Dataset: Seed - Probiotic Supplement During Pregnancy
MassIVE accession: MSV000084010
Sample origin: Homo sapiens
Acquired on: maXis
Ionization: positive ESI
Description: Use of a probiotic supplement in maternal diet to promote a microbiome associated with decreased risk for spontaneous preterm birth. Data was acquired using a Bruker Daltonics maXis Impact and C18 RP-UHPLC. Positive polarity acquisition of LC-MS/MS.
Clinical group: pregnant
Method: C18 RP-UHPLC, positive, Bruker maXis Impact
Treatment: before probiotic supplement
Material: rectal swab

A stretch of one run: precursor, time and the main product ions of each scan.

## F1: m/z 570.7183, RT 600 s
82.949 2
174.070 2
184.891 2
191.017 2
305.087 2
337.117 2
365.147 2
389.260 2
447.288 2
570.717 100

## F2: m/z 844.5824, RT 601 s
843.574 8
844.079 6
844.581 100
844.809 1
844.919 1

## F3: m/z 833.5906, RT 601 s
115.076 29
117.093 72
157.105 29
157.122 27
175.135 71
186.125 45
233.176 51
389.252 87
447.294 100
505.336 81
563.379 85
621.417 66
679.459 64
680.467 25
737.505 51
795.549 36
796.551 26
830.057 31

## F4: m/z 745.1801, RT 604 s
337.113 7
467.801 4
725.497 4
743.514 6
743.563 15
745.179 100

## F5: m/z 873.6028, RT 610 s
158.988 1
175.137 1
365.143 1
533.255 1
593.287 1
594.275 1
871.575 2
873.603 100

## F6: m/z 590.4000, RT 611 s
175.141 2
177.127 2
209.030 2
232.117 2
337.106 2
559.014 2
587.555 2
590.399 100

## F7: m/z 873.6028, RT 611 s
447.299 1
592.270 1
593.277 1
594.274 1
680.462 1
737.505 1
871.568 2
872.091 1
873.601 100

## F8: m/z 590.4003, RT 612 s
117.963 2
174.073 2
177.130 2
203.088 2
247.047 2
249.062 2
262.133 2
333.199 2
365.137 1
447.297 2
587.052 2
590.400 100

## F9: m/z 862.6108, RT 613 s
115.075 30
117.093 70
157.105 41
157.122 33
175.134 78
186.125 40
233.176 32
389.252 71
447.293 100
505.337 78
563.374 71
621.417 68
679.460 78
737.500 61
795.545 44
853.589 37
859.080 44
859.584 35

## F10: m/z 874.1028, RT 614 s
533.265 1
593.278 1
871.581 1
872.594 7
874.103 100

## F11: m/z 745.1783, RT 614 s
190.900 2
203.092 1
438.286 1
496.837 2
743.586 2
745.177 100

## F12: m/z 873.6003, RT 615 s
593.277 1
871.586 1
873.601 100

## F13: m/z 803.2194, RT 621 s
108.087 4
744.839 15
745.180 23
745.514 17
745.852 8
801.606 7
803.222 100

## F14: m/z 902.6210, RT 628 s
69.048 2
157.104 1
157.124 1
563.378 1
737.503 1
902.624 100

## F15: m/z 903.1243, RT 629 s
505.332 1
563.376 1
621.430 1
680.466 1
901.615 2
903.125 100

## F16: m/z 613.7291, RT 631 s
174.076 7
175.070 9
191.024 8
232.115 6
249.069 8
307.104 13
365.137 8
389.247 6
505.340 6
539.274 8
563.379 10
609.753 12
610.078 34
610.339 19
610.416 100
610.750 32
611.083 13
611.342 11

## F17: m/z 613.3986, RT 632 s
174.074 8
175.076 4
191.021 5
249.066 8
307.100 5
423.194 7
447.297 6
505.340 12
563.378 6
597.310 5
609.411 5
609.748 35
610.081 100
610.344 25
610.414 78
610.749 32
611.080 8
611.340 9

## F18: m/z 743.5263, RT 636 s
115.965 56
117.093 100
117.961 72
119.955 73
190.905 74
194.026 63
204.090 78
249.063 57
290.157 85
371.242 55
389.245 62
409.271 84
447.292 66
467.317 77
496.339 66
539.278 61

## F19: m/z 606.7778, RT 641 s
115.964 38
117.093 100
117.962 40
157.129 41
175.134 60
603.406 26

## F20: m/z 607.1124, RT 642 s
99.081 65
115.076 52
115.969 31
117.095 100
117.961 54
157.123 35
175.136 84
522.982 28
605.420 62

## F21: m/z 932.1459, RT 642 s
99.081 1
186.122 1
447.293 1
621.419 1
737.508 1
930.625 4
932.146 100

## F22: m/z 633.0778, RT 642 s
115.964 5
117.961 6
174.075 6
231.051 4
247.050 5
305.089 6
307.104 6
365.149 6
447.300 5
481.226 5
563.379 11
621.416 10
622.429 4
629.091 10
629.430 44
629.761 100
630.102 49
630.435 12

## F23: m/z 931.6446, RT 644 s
99.083 1
115.966 1
389.258 1
447.298 1
481.232 1
505.341 1
563.385 1
796.540 1
931.645 100

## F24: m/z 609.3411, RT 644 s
87.046 3
99.081 3
108.087 2
115.077 4
115.965 1
117.092 4
117.961 1
118.095 2
157.123 2
166.132 1
175.134 4
233.174 2
447.296 2
505.335 2
563.383 2
606.434 1
607.325 25
609.339 100

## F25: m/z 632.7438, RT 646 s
115.965 3
117.959 3
191.025 3
247.051 3
249.064 2
307.103 3
423.189 3
481.228 4
505.325 2
563.375 4
597.317 2
621.420 3
628.749 2
629.097 31
629.427 100
629.762 56
630.095 20
630.428 6

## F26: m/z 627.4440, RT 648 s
115.965 4
117.960 5
174.073 3
203.094 5
232.116 7
233.113 4
261.136 3
307.105 3
365.145 3
447.302 3
477.994 5
542.017 7
563.380 4
621.421 3
623.039 3
624.034 100
625.037 17
625.315 4

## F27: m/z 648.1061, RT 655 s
115.965 1
117.093 1
117.960 2
174.073 2
175.071 1
175.132 1
249.067 1
261.122 1
337.107 10
338.104 2
447.294 1
467.301 1
481.238 1
496.331 1
505.336 1
563.373 2
621.433 2
648.107 100

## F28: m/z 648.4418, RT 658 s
117.962 1
175.134 1
191.023 1
247.050 1
307.105 1
337.106 7
365.146 1
380.248 1
389.252 1
438.285 1
447.294 2
467.308 1
467.809 1
505.330 1
563.380 1
564.376 1
621.420 2
648.442 100

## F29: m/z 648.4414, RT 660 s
115.966 1
117.094 1
174.074 1
203.092 1
249.059 1
313.199 1
337.106 4
365.149 1
389.256 1
409.271 1
423.189 1
438.291 1
447.290 1
467.312 1
505.338 1
563.378 1
621.415 2
648.442 100

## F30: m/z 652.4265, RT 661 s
174.073 5
175.073 7
203.093 6
249.066 8
305.095 6
337.105 43
338.111 13
365.146 5
423.192 5
505.334 6
563.382 8
597.312 5
621.418 7
648.441 20
648.775 74
649.112 100
649.446 53
649.778 18

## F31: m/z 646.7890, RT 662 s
115.966 44
174.073 36
175.136 26
202.097 32
203.096 37
232.116 30
247.050 26
337.106 100
371.235 30
389.255 72
409.270 56
439.292 29
447.293 50
467.312 39
496.332 39
563.382 52
621.418 56
643.456 28

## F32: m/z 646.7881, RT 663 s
117.962 22
155.082 19
174.074 37
203.093 26
261.136 32
313.203 21
337.106 100
380.246 19
389.255 37
409.275 24
438.287 27
447.296 27
467.303 21
467.810 20
496.330 21
496.831 22
563.369 35
621.421 47

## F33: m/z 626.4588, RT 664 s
456.990 2
476.996 2
478.993 3
541.009 11
542.008 2
559.020 5
623.034 100
624.035 29

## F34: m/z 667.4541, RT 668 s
115.965 9
117.961 7
119.958 2
365.146 3
389.259 3
648.438 4
667.452 100

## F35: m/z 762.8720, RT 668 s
115.966 31
117.960 50
186.126 38
244.164 35
337.103 30
409.264 31
438.295 41
467.310 100
467.813 30
496.330 41
496.839 27
505.341 42
525.359 34
525.852 27
563.376 44
679.452 35
680.962 29
699.982 29

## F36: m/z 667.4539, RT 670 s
115.959 1
117.962 3
160.982 1
365.138 1
439.298 1
604.982 1
648.768 1
667.453 100

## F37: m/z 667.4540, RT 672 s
115.967 1
117.961 2
337.107 1
447.294 1
467.314 1
664.468 1
667.454 100

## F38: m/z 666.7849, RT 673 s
115.965 8
117.961 10
160.984 5
215.139 4
329.191 4
365.137 4
371.248 4
409.272 4
409.768 5
438.292 6
447.296 4
496.826 5
505.337 4
609.340 9
621.420 7
663.469 7
664.464 8
666.784 100

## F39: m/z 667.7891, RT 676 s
621.417 1
667.789 100

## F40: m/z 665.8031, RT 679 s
115.965 31
117.093 28
186.122 30
365.141 30
380.249 32
380.756 48
389.261 28
409.264 100
438.292 68
438.783 33
447.294 76
496.327 75
503.318 28
525.356 30
554.872 42
563.387 38
621.423 84
663.461 75

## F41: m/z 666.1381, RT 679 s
117.961 45
313.199 46
389.249 63
409.274 61
438.288 100
438.786 44
447.293 55
467.315 35
495.266 39
505.331 46
525.348 54
563.378 34
621.419 34
662.529 53
663.472 54
664.461 31

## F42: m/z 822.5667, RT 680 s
175.134 2
337.106 2
667.452 3
667.788 4
668.122 3
668.465 2
764.188 6
764.527 8
764.863 5
765.185 2
765.859 2
822.567 100

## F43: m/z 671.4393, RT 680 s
667.455 5
667.788 59
668.123 100
668.457 68
668.794 23
669.125 7

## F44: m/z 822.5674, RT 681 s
667.462 3
667.779 4
685.437 4
764.196 6
764.530 9
764.864 3
765.195 3
765.529 2
822.565 100

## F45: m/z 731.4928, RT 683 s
69.047 23
337.104 5
667.789 5
668.453 7
686.438 25
687.443 100
688.449 20

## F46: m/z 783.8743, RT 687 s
667.791 3
764.189 14
764.528 14
764.859 10
765.190 3
781.201 3
783.871 100

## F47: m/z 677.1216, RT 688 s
129.989 7
158.968 6
216.924 10
337.108 22
365.136 48
367.149 5
466.301 5
525.354 8
607.343 5
677.119 100

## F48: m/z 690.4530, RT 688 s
667.454 9
667.786 16
668.118 9
668.456 5
686.800 43
687.134 100
687.469 96
687.804 36
688.136 16
688.469 3
688.817 2

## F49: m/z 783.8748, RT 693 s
216.925 2
226.953 1
337.107 1
380.740 1
686.799 3
687.142 2
764.182 3
764.521 5
764.852 3
781.188 2
782.190 2
783.872 100

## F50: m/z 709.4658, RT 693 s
216.925 5
226.954 4
265.963 5
365.136 10
686.122 7
686.800 94
687.134 100
687.470 55
687.807 14
688.126 6
688.476 4
706.484 4
707.178 4
707.486 7
709.476 4

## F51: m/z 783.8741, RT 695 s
80.949 1
216.923 1
226.952 2
409.269 1
438.800 1
686.803 2
687.481 1
764.205 2
764.861 2
781.182 1
782.174 1
783.873 100

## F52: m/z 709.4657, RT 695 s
158.967 4
197.975 3
337.106 3
365.137 9
686.456 4
686.801 83
687.134 100
687.471 47
687.548 3
687.805 30
688.138 8
688.477 7
688.816 3
705.812 4
706.141 3
706.481 5
707.176 9
707.494 4

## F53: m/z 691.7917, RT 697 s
90.978 4
129.987 4
158.965 5
216.924 6
226.953 5
667.788 9
687.476 5
687.810 18
688.137 100
688.471 55
688.808 26
689.141 6
691.795 22

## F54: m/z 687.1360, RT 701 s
685.433 1
687.136 100

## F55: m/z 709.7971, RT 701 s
226.954 5
337.113 2
365.140 8
686.801 75
687.015 2
687.135 100
687.470 65
687.806 31
688.139 10
688.472 4
706.144 8
706.480 11
706.816 8
707.162 6
707.487 3
708.162 2

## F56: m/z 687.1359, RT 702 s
685.436 1
687.136 100

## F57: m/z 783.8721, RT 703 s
158.963 1
226.951 1
265.964 1
496.325 1
686.796 2
687.136 1
687.458 1
764.534 1
782.179 1
783.871 100

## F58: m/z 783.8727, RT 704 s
158.967 1
216.924 1
226.953 1
554.373 1
686.810 2
687.141 1
687.466 1
764.193 1
781.184 1
782.184 1
783.871 100

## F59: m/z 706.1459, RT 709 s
129.991 1
158.966 3
216.927 1
226.952 4
365.139 3
366.147 1
686.802 24
687.135 24
687.471 16
687.804 6
688.149 2
706.146 100

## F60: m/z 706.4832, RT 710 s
90.978 1
129.990 1
158.968 2
226.952 2
265.963 1
365.136 2
366.131 1
438.292 1
686.799 11
687.135 13
687.475 6
687.813 2
688.141 1
706.483 100
